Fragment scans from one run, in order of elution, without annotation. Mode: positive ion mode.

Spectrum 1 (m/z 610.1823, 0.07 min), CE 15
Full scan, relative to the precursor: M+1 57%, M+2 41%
[
147.0652 (156)
149.0463 (56)
207.0324 (67)
221.0840 (366)
222.0856 (114)
223.0843 (60)
250.9660 (47)
265.0222 (31)
266.9988 (634)
267.9990 (147)
268.9988 (52)
281.0500 (563)
282.0529 (135)
283.0522 (51)
326.9673 (89)
327.9656 (44)
341.0194 (44)
355.0691 (1000)
356.0703 (363)
357.0653 (141)
357.0737 (46)
384.9494 (34)
400.9819 (200)
401.9858 (63)
402.9840 (59)
415.0352 (73)
610.1754 (103)
610.1904 (49)
]

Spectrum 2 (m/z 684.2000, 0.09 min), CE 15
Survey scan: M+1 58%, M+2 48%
[
147.0652 (172)
149.0459 (44)
207.0324 (271)
208.0329 (68)
209.0280 (34)
221.0838 (342)
222.0844 (78)
223.0834 (34)
266.9985 (218)
267.9987 (47)
268.9972 (52)
281.0519 (211)
282.0519 (66)
324.9859 (84)
326.9662 (28)
341.0176 (1000)
342.0190 (255)
343.0148 (182)
355.0692 (313)
356.0681 (148)
357.0649 (47)
400.9830 (109)
401.9812 (35)
429.0881 (526)
430.0875 (263)
431.0865 (150)
491.0539 (33)
684.2009 (275)
]

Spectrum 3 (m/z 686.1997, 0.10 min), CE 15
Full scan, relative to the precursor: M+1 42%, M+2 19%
[
147.0664 (296)
207.0328 (325)
208.0322 (91)
209.0296 (108)
221.0837 (598)
222.0860 (225)
223.0833 (110)
266.9980 (210)
267.9997 (276)
268.9985 (135)
281.0502 (204)
282.0500 (153)
283.0479 (159)
341.0174 (1000)
342.0176 (815)
343.0156 (690)
344.0175 (223)
345.0110 (94)
355.0671 (363)
356.0684 (301)
357.0659 (354)
358.0703 (92)
429.0900 (447)
430.0873 (466)
431.0836 (427)
431.0929 (251)
432.0825 (123)
686.1954 (470)
]

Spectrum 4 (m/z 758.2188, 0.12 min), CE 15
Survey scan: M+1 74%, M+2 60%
[
147.0653 (227)
149.0448 (61)
207.0323 (173)
221.0846 (249)
222.0822 (46)
266.9997 (126)
281.0506 (1000)
282.0468 (121)
282.0544 (165)
283.0485 (91)
299.0605 (42)
326.9649 (139)
327.9668 (48)
341.0160 (436)
342.0178 (137)
343.0150 (92)
355.0693 (190)
356.0718 (61)
415.0325 (129)
415.0424 (65)
416.0332 (44)
429.0874 (216)
430.0910 (53)
431.0815 (35)
503.1039 (150)
504.1027 (86)
505.1071 (57)
758.2148 (183)
]

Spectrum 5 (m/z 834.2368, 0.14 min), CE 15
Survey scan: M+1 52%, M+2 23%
[
147.0657 (263)
149.0468 (59)
207.0337 (189)
208.0338 (68)
221.0839 (635)
222.0876 (140)
223.0834 (76)
227.0529 (108)
266.9958 (137)
267.0024 (248)
268.0003 (166)
281.0502 (713)
282.0530 (387)
283.0505 (234)
326.9631 (123)
341.0132 (132)
341.0205 (84)
342.0161 (125)
343.0135 (105)
355.0698 (1000)
356.0691 (609)
357.0668 (406)
358.0666 (118)
415.0355 (64)
416.0374 (89)
417.0339 (57)
429.0890 (82)
834.2380 (482)
]

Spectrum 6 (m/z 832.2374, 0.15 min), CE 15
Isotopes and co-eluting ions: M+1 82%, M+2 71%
[
147.0646 (183)
149.0441 (32)
207.0326 (121)
221.0847 (439)
222.0868 (79)
223.0818 (32)
266.9982 (312)
267.9998 (32)
268.9972 (40)
281.0514 (749)
282.0511 (189)
283.0499 (52)
324.9882 (28)
326.9652 (65)
341.0176 (232)
342.0188 (73)
343.0159 (33)
355.0690 (1000)
356.0676 (242)
356.0756 (94)
357.0670 (140)
400.9833 (112)
415.0348 (132)
417.0348 (29)
429.0902 (73)
430.0854 (44)
503.1019 (36)
832.2337 (267)
]

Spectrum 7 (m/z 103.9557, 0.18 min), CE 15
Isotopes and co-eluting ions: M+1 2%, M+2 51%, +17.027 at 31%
[
100.0043 (895)
100.1014 (842)
101.8788 (1000)
]

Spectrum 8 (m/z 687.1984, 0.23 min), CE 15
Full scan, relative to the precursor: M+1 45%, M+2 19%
[
133.0885 (70)
184.0730 (1000)
185.0767 (75)
209.0276 (54)
221.0836 (109)
221.1365 (61)
223.0819 (102)
227.1303 (117)
303.1636 (56)
325.1861 (53)
332.2148 (58)
341.0136 (69)
342.0194 (191)
343.0161 (414)
344.0107 (50)
356.0719 (64)
398.2243 (55)
415.2320 (51)
430.0901 (74)
431.0886 (194)
483.3673 (93)
505.3272 (73)
516.2928 (68)
517.3691 (59)
549.4861 (77)
629.3148 (115)
636.9934 (50)
653.4554 (140)
]

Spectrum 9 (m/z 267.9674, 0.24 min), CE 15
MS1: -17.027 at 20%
[
120.9800 (526)
120.9843 (839)
129.0723 (469)
144.0813 (464)
148.1108 (773)
155.0677 (345)
170.0958 (366)
172.1105 (384)
181.0848 (348)
182.0951 (711)
184.1119 (542)
195.1042 (540)
196.1015 (425)
209.9143 (368)
210.1262 (645)
211.1208 (1000)
212.1317 (927)
221.1022 (377)
223.1232 (722)
224.1413 (448)
225.1379 (696)
226.1579 (661)
227.1494 (382)
227.1547 (831)
227.1650 (754)
229.1737 (398)
237.1420 (352)
254.1734 (440)
]

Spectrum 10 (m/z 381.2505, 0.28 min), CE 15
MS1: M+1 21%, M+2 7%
[
115.9848 (236)
132.0567 (284)
148.9880 (249)
158.0975 (236)
166.1572 (258)
171.0799 (249)
173.1071 (266)
176.1387 (345)
179.0727 (227)
184.0666 (258)
202.1580 (310)
226.1561 (214)
229.9662 (236)
239.1522 (262)
251.2917 (410)
266.1670 (227)
268.1667 (271)
282.1652 (258)
283.1637 (327)
310.3164 (214)
311.1917 (223)
328.2181 (480)
331.0256 (327)
337.2176 (258)
339.2514 (236)
349.2148 (258)
351.8904 (471)
381.2549 (1000)
]

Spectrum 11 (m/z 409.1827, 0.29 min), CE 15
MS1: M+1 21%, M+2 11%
[
134.0697 (52)
146.0798 (43)
154.0872 (95)
180.1064 (97)
180.9900 (54)
186.1070 (66)
199.1149 (53)
210.1267 (44)
214.1611 (57)
218.1125 (64)
226.1531 (45)
231.1795 (55)
231.1861 (45)
254.1646 (52)
268.1879 (49)
271.0172 (56)
296.1776 (51)
309.2381 (46)
333.3695 (115)
336.2663 (58)
365.1184 (56)
366.2419 (59)
393.2782 (44)
394.2393 (53)
394.3998 (80)
395.3634 (68)
400.0649 (145)
409.1812 (1000)
]

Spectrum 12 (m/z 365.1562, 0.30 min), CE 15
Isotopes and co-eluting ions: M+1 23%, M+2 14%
[
120.0797 (154)
122.0951 (189)
134.0963 (242)
139.1252 (186)
144.0680 (240)
148.1138 (197)
162.1268 (347)
163.9513 (168)
172.1122 (243)
174.1296 (186)
176.1345 (222)
203.1503 (312)
210.1120 (161)
211.1217 (165)
228.1703 (172)
230.1138 (226)
238.1403 (246)
240.1661 (165)
243.1020 (201)
244.1332 (168)
254.1922 (338)
293.1942 (208)
297.2928 (172)
307.1187 (390)
329.3035 (161)
347.2289 (226)
349.2277 (218)
365.1588 (1000)
]

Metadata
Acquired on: Waters SYNAPT G2-S
